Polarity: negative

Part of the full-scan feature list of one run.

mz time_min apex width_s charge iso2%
125.034 4.22 2.3e5 60 - -
136.008 4.22 2.0e5 14 - -
384.058 4.22 2.0e5 42 - -
183.065 4.22 1.8e5 84 - -
278.014 4.22 1.8e5 24 - -
299.042 4.22 1.6e5 19 - -
133.049 4.25 1.1e6 26 - -
122.974 4.25 6.6e5 13 - -
148.014 4.25 3.6e5 37 - -
239.031 4.25 3.5e5 22 - -
325.021 4.25 2.8e5 107 - -
163.013 4.25 2.5e5 51 - -
231.015 4.25 2.5e5 94 - -
147.001 4.25 2.2e5 161 - -
257.238 4.25 2.2e5 44 - -
98.034 4.25 1.8e5 24 - -
260.041 4.25 1.6e5 44 - -
187.040 4.28 1.3e6 16 - -
199.036 4.28 1.2e6 30 - -
152.008 4.28 9.6e5 112 - -
351.037 4.28 7.1e5 163 - -
188.009 4.28 3.8e5 144 - -
186.044 4.28 3.8e5 13 - -
301.055 4.28 3.2e5 19 - -
137.023 4.28 2.4e5 41 - -
285.097 4.28 2.1e5 11 - -
289.092 4.28 1.9e5 18 - -
183.030 4.28 1.9e5 29 - -
289.128 4.28 1.8e5 30 - -
275.112 4.28 1.7e5 14 - -
245.138 4.32 4.4e5 40 - -
254.697 4.32 3.5e5 62 - -
300.038 4.32 2.4e5 16 - -
331.138 4.32 1.9e5 45 - -
199.132 4.32 1.7e5 29 - -
123.055 4.32 1.6e5 20 - -
287.149 4.32 1.6e5 10 - -
123.018 4.32 1.4e5 34 - -
235.081 4.34 1.1e6 33 - -
89.026 4.34 7.7e5 21 - -
275.149 4.34 4.6e5 42 - -
315.107 4.34 2.9e5 26 - -
100.986 4.34 2.9e5 47 - -
261.015 4.34 2.4e5 109 - -
162.021 4.34 2.2e5 13 - -
89.000 4.34 2.2e5 18 - -
328.021 4.34 2.2e5 47 - -
202.036 4.34 2.1e5 32 - -
160.009 4.37 1.7e6 160 - -
149.985 4.37 1.3e6 33 - -
122.974 4.37 8.2e5 23 - -
127.997 4.37 7.9e5 62 - -
130.091 4.37 7.5e5 28 - -
210.004 4.37 5.9e5 195 - -
129.018 4.37 5.4e5 16 - -
224.033 4.37 4.5e5 58 - -
158.117 4.37 4.3e5 36 - -
165.996 4.37 2.8e5 222 - -
253.010 4.37 2.4e5 32 - -
318.037 4.37 2.1e5 50 - -
198.020 4.37 2.0e5 21 - -
174.505 4.37 1.9e5 33 - -
238.107 4.37 1.8e5 18 - -
895.583 4.37 1.5e5 20 - -
172.060 4.40 1.1e6 23 - -
243.122 4.40 7.3e5 54 - -
150.000 4.40 6.2e5 40 - -
256.026 4.40 5.7e5 15 - -
225.988 4.40 5.6e5 210 - -
156.006 4.40 3.7e5 153 - -
139.937 4.40 3.3e5 84 - -
194.019 4.40 2.9e5 15 - -
200.020 4.40 2.3e5 127 - -
140.070 4.40 2.1e5 148 - -
259.081 4.40 1.8e5 23 - -
329.159 4.40 1.6e5 11 - -
101.006 4.40 1.4e5 10 - -
171.013 4.40 1.3e5 11 - -
191.055 4.43 9.7e5 27 - -
185.993 4.43 8.5e5 257 - -
97.028 4.43 4.8e5 20 - -
154.024 4.43 4.3e5 277 - -
257.149 4.43 3.0e5 18 - -
269.102 4.43 2.9e5 49 - -
201.087 4.43 2.3e5 46 - -
102.008 4.43 2.3e5 28 - -
303.051 4.43 2.2e5 8 - -
340.093 4.43 2.1e5 8 - -
146.023 4.43 2.1e5 26 - -
204.015 4.43 1.8e5 14 - -
103.013 4.45 1.2e6 16 - -
160.096 4.45 4.9e5 29 - -
177.039 4.45 2.4e5 32 - -
225.004 4.45 2.0e5 162 - -
202.107 4.48 1.1e6 55 - -
130.081 4.48 8.2e5 27 - -
264.108 4.48 7.9e5 32 - -
299.112 4.48 3.0e5 38 - -
130.077 4.48 2.1e5 11 - -
283.154 4.48 1.8e5 14 - -
130.126 4.48 1.7e5 24 - -
111.007 4.48 1.6e5 8 - -
116.034 4.50 9.4e5 30 - -
257.238 4.50 2.2e5 39 - -
184.071 4.50 2.2e5 36 - -
381.186 4.50 2.1e5 12 - -
317.123 4.50 1.9e5 15 - -
230.113 4.53 3.0e5 27 - -
276.071 4.53 2.9e5 11 - -
333.026 4.53 1.8e5 41 - -
222.041 4.55 1.5e6 6 - -
197.075 4.55 4.8e5 26 - -
160.032 4.55 3.0e5 14 - -
305.032 4.55 2.1e5 41 - -
136.947 4.55 2.0e5 11 - -
132.086 4.55 1.9e5 14 - -
139.075 4.55 1.8e5 11 - -
303.107 4.55 1.7e5 27 - -
303.143 4.55 1.7e5 12 - -
289.092 4.55 1.5e5 12 - -
225.023 4.55 1.5e5 25 - -
404.147 4.58 3.6e5 18 - -
310.095 4.58 3.6e5 30 - -
247.165 4.58 3.3e5 14 - -
220.118 4.58 2.2e5 31 - -
135.001 4.58 2.1e5 134 - -
128.029 4.60 5.4e5 8 - -
124.993 4.60 5.0e5 25 - -
177.087 4.60 4.7e5 23 - -
217.082 4.60 3.2e5 30 - -
154.061 4.60 2.1e5 35 - -
182.963 4.60 2.0e5 35 - -
261.097 4.60 1.7e5 38 - -
180.075 4.60 1.5e5 19 - -
274.074 4.63 9.4e5 25 - -
149.044 4.63 5.5e5 14 - -
99.018 4.63 2.2e5 46 - -
170.117 4.63 1.9e5 20 - -
381.201 4.63 1.5e5 41 - -
97.064 4.63 1.5e5 8 - -
268.069 4.63 1.5e5 22 - -
150.990 4.65 7.5e5 288 - -
250.107 4.65 5.2e5 34 - -
257.077 4.65 4.9e5 14 - -
134.081 4.65 2.8e5 26 - -
266.021 4.65 2.5e5 132 - -
144.044 4.65 2.4e5 187 - -
149.059 4.65 1.7e5 17 - -
93.033 4.65 1.7e5 23 - -
229.070 4.65 1.6e5 12 - -
198.012 4.65 1.5e5 20 - -
295.150 4.65 1.5e5 9 - -
208.071 4.68 8.9e5 26 - -
125.003 4.68 4.1e5 58 - -
176.091 4.68 3.3e5 20 - -
150.016 4.68 2.6e5 22 - -
142.003 4.68 2.2e5 43 - -
206.029 4.68 1.5e5 16 - -
203.091 4.68 1.3e5 8 - -
245.113 4.71 9.9e5 19 - -
128.039 4.71 5.9e5 25 - -
149.999 4.71 5.5e5 37 - -
162.076 4.71 3.4e5 28 - -
168.030 4.71 2.2e5 74 - -
125.004 4.71 2.1e5 33 - -
79.955 4.71 2.1e5 11 - -
159.076 4.71 1.8e5 9 - -
222.041 4.73 1.1e6 6 - -
157.097 4.73 4.1e5 26 - -
529.305 4.73 1.8e5 15 - -
102.018 4.73 1.5e5 22 - -
239.128 4.73 1.2e5 9 - -
384.151 4.76 9.0e5 17 - -
162.040 4.76 7.0e5 19 - -
339.121 4.76 3.0e5 13 - -
253.019 4.76 2.0e5 18 - -
179.009 4.76 1.4e5 11 - -
199.133 4.76 1.3e5 34 - -
170.017 4.76 1.3e5 26 - -
259.118 4.79 6.4e5 47 - -
198.041 4.79 2.4e5 33 - -
309.027 4.79 1.8e5 93 - -
119.000 4.79 1.6e5 26 - -
128.966 4.79 1.4e5 20 - -
103.002 4.79 1.4e5 8 - -
390.132 4.81 9.3e5 27 - -
188.091 4.81 6.8e5 21 - -
128.030 4.81 6.1e5 16 - -
396.114 4.81 4.5e5 17 - -
416.111 4.81 3.0e5 27 - -
231.097 4.81 2.0e5 35 - -
213.184 4.81 1.6e5 45 - -
122.031 4.81 1.6e5 26 - -
186.112 4.81 1.6e5 20 - -
320.160 4.84 5.7e5 11 - -
114.935 4.84 1.1e5 27 - -
205.025 4.87 1.2e6 335 - -
150.038 4.87 2.7e5 19 - -
357.087 4.87 2.0e5 23 - -
277.030 4.87 1.9e5 123 - -
141.054 4.87 1.8e5 21 - -
112.050 4.87 1.8e5 23 - -
243.024 4.87 1.5e5 13 - -
301.030 4.87 1.4e5 18 - -
231.122 4.89 1.4e6 39 1 -
255.086 4.89 3.0e5 87 - -
288.026 4.89 2.6e5 92 - -
249.015 4.89 1.9e5 64 - -
277.216 4.89 1.5e5 25 - -
155.008 4.92 4.2e5 20 - -
127.050 4.92 2.4e5 22 - -
167.070 4.92 1.8e5 94 - -
261.133 4.92 1.6e5 19 - -
183.030 4.92 1.3e5 19 - -
125.096 4.92 1.0e5 12 - -
301.128 4.94 3.2e5 79 - -
116.049 4.94 2.1e5 15 - -
171.040 4.94 1.8e5 19 - -
185.153 4.94 1.7e5 35 - -
183.003 4.94 1.3e5 18 - -
136.039 4.97 5.9e5 19 - -
203.540 4.97 4.5e5 19 - -
194.019 4.97 2.6e5 14 - -
125.070 4.97 2.0e5 17 - -
418.127 4.97 1.6e5 21 - -
253.107 4.97 1.5e5 21 - -
143.081 4.97 1.4e5 14 - -
188.068 5.01 1.7e6 22 1 -
408.088 5.01 1.3e6 16 1 9
106.040 5.01 1.3e6 8 - -
144.029 5.01 4.6e5 16 - -
124.993 5.01 3.6e5 29 - -
195.006 5.01 2.6e5 140 - -
141.091 5.01 2.5e5 37 - -
283.047 5.01 1.8e5 75 - -
190.081 5.01 1.6e5 7 - -
253.010 5.01 1.2e5 11 - -
283.067 5.01 1.2e5 10 - -
154.049 5.04 5.6e5 20 - -
110.060 5.04 2.6e5 18 - -
169.060 5.04 2.2e5 16 - -
126.018 5.04 1.8e5 11 - -
182.011 5.07 8.7e5 15 - -
140.985 5.07 2.9e5 9 - -
155.081 5.07 2.5e5 33 - -
224.091 5.07 2.5e5 27 - -
297.097 5.07 1.9e5 27 - -
194.019 5.07 1.8e5 7 - -
181.998 5.07 1.8e5 22 - -
301.139 5.07 1.6e5 7 - -
281.267 5.07 1.4e5 15 - -
243.080 5.10 6.0e5 20 - -
137.023 5.10 2.5e5 22 - -
222.097 5.10 1.5e5 20 - -
325.070 5.13 2.6e5 17 - -
200.068 5.13 2.4e5 15 - -
202.119 5.16 8.1e5 22 - -
556.241 5.16 1.5e5 13 - -
189.039 5.20 1.6e6 36 1 -
176.001 5.20 3.2e5 13 - -
554.200 5.20 2.8e5 18 - -
126.008 5.20 1.8e5 36 - -
237.025 5.20 1.7e5 30 - -
205.158 5.20 1.6e5 30 - -
173.117 5.20 1.5e5 34 - -
255.225 5.20 1.3e5 11 - -
199.025 5.23 8.8e5 63 - -
173.092 5.23 4.6e5 24 - -
217.095 5.23 3.1e5 22 - -
285.097 5.23 2.8e5 40 - -
139.005 5.23 1.9e5 28 - -
126.055 5.23 1.8e5 97 - -
110.034 5.26 6.1e5 24 - -
249.053 5.26 4.1e5 30 - -
262.013 5.26 2.9e5 13 - -
102.018 5.26 2.1e5 34 - -
102.008 5.26 1.9e5 93 - -
180.051 5.26 1.7e5 11 - -
148.061 5.26 1.6e5 13 - -
254.697 5.26 1.6e5 22 - -
149.059 5.26 1.4e5 89 - -
274.080 5.29 5.3e5 21 - -
149.987 5.29 4.3e5 81 - -
549.166 5.29 2.7e5 17 - -
224.076 5.29 2.6e5 13 - -
126.986 5.29 2.5e5 9 - -
342.096 5.29 2.4e5 9 - -
168.004 5.29 2.4e5 42 - -
278.014 5.29 1.9e5 40 - -
237.039 5.29 1.8e5 7 - -
313.091 5.29 1.6e5 28 - -
182.056 5.29 1.6e5 21 - -
305.032 5.29 1.5e5 29 - -
430.146 5.29 1.3e5 17 - -
102.055 5.32 9.2e5 23 - -
191.055 5.32 5.7e5 17 - -
171.003 5.32 3.2e5 64 - -
146.081 5.32 2.9e5 23 - -
180.003 5.32 2.8e5 32 - -
299.076 5.32 2.8e5 30 - -
190.071 5.32 2.0e5 19 - -
317.123 5.32 1.9e5 32 - -
384.058 5.32 1.9e5 19 - -
189.023 5.32 1.7e5 19 - -
356.063 5.32 1.7e5 67 - -
164.002 5.32 1.6e5 14 - -
130.013 5.32 1.5e5 13 - -
123.018 5.32 1.2e5 9 - -
259.129 5.35 1.7e6 24 1 -
301.092 5.35 9.3e5 26 - -
247.117 5.35 6.4e5 25 - -
362.101 5.35 3.5e5 26 - -
194.018 5.35 3.3e5 17 - -
236.092 5.35 2.6e5 17 - -
279.026 5.35 2.0e5 67 - -
202.036 5.35 1.9e5 75 - -
79.955 5.35 1.8e5 28 - -
308.026 5.35 1.5e5 28 - -
150.029 5.35 1.5e5 12 - -
98.034 5.35 1.5e5 67 - -
260.126 5.35 1.4e5 21 - -
122.031 5.35 1.4e5 13 - -
346.042 5.38 1.2e6 58 - -
99.007 5.38 8.2e5 23 - -
273.097 5.38 8.0e5 17 1 -
116.074 5.38 5.9e5 19 - -
158.044 5.38 5.7e5 15 - -
149.999 5.38 5.3e5 26 - -
116.065 5.38 5.1e5 17 - -
289.128 5.38 4.4e5 19 - -
208.035 5.38 3.6e5 112 - -
275.112 5.38 2.8e5 43 - -
116.076 5.38 2.8e5 21 - -
203.066 5.38 2.6e5 26 - -
136.019 5.38 2.3e5 19 - -
322.030 5.38 2.2e5 61 - -
302.159 5.38 2.1e5 40 - -
242.042 5.38 2.1e5 17 - -
221.044 5.38 1.7e5 9 - -
343.032 5.38 1.5e5 32 - -
385.116 5.38 1.4e5 19 - -
75.007 5.41 8.1e5 21 - -
127.997 5.41 7.0e5 145 - -
116.067 5.41 6.5e5 10 - -
229.107 5.41 5.7e5 50 - -
271.081 5.41 3.9e5 46 - -
128.070 5.41 3.5e5 25 - -
303.107 5.41 2.2e5 64 - -
136.008 5.41 2.1e5 61 - -
149.044 5.41 1.9e5 15 - -
247.081 5.41 1.8e5 41 - -
474.153 5.41 1.4e5 11 - -
116.104 5.41 1.4e5 14 - -
116.077 5.41 1.4e5 17 - -
119.000 5.41 1.3e5 15 - -
325.021 5.45 2.1e5 70 - -
183.003 5.45 1.5e5 15 - -
117.067 5.48 1.5e6 17 - -
331.021 5.48 2.6e5 28 - -
220.010 5.48 2.4e5 72 - -
269.066 5.48 1.9e5 25 - -
318.037 5.48 1.8e5 13 - -
293.113 5.48 1.8e5 17 - -
253.018 5.48 1.7e5 28 - -
866.549 5.48 1.6e5 26 - -
429.143 5.51 6.1e5 53 - -
476.168 5.51 4.0e5 34 - -
189.075 5.51 3.0e5 16 - -
124.993 5.51 2.8e5 15 - -
198.041 5.51 2.0e5 115 - -
146.023 5.51 2.0e5 59 - -
294.992 5.51 1.8e5 15 - -
204.988 5.51 1.7e5 14 - -
333.026 5.51 1.7e5 27 - -
240.999 5.51 1.4e5 36 - -
340.094 5.51 1.2e5 10 - -
321.026 5.54 7.7e5 61 - -
108.019 5.54 4.6e5 59 - -
343.051 5.54 3.7e5 19 - -
171.040 5.54 3.6e5 19 - -
125.003 5.54 3.1e5 32 - -
152.022 5.54 2.6e5 13 - -
306.118 5.54 2.6e5 33 - -
300.016 5.54 2.2e5 11 - -
228.999 5.54 1.6e5 55 - -
377.016 5.54 1.3e5 42 - -
390.035 5.57 5.7e5 13 - -
150.000 5.57 4.5e5 30 - -
344.127 5.57 4.4e5 17 - -
194.028 5.57 3.8e5 15 - -
285.054 5.57 1.6e5 8 - -
381.201 5.57 1.6e5 23 - -
227.128 5.57 1.5e5 17 - -
253.011 5.57 1.5e5 21 - -
328.041 5.61 1.7e6 21 1 -
363.030 5.61 2.5e5 13 - -
191.009 5.61 1.9e5 11 - -
159.101 5.61 1.6e5 13 - -
141.054 5.61 1.6e5 13 - -
270.026 5.61 1.5e5 55 - -
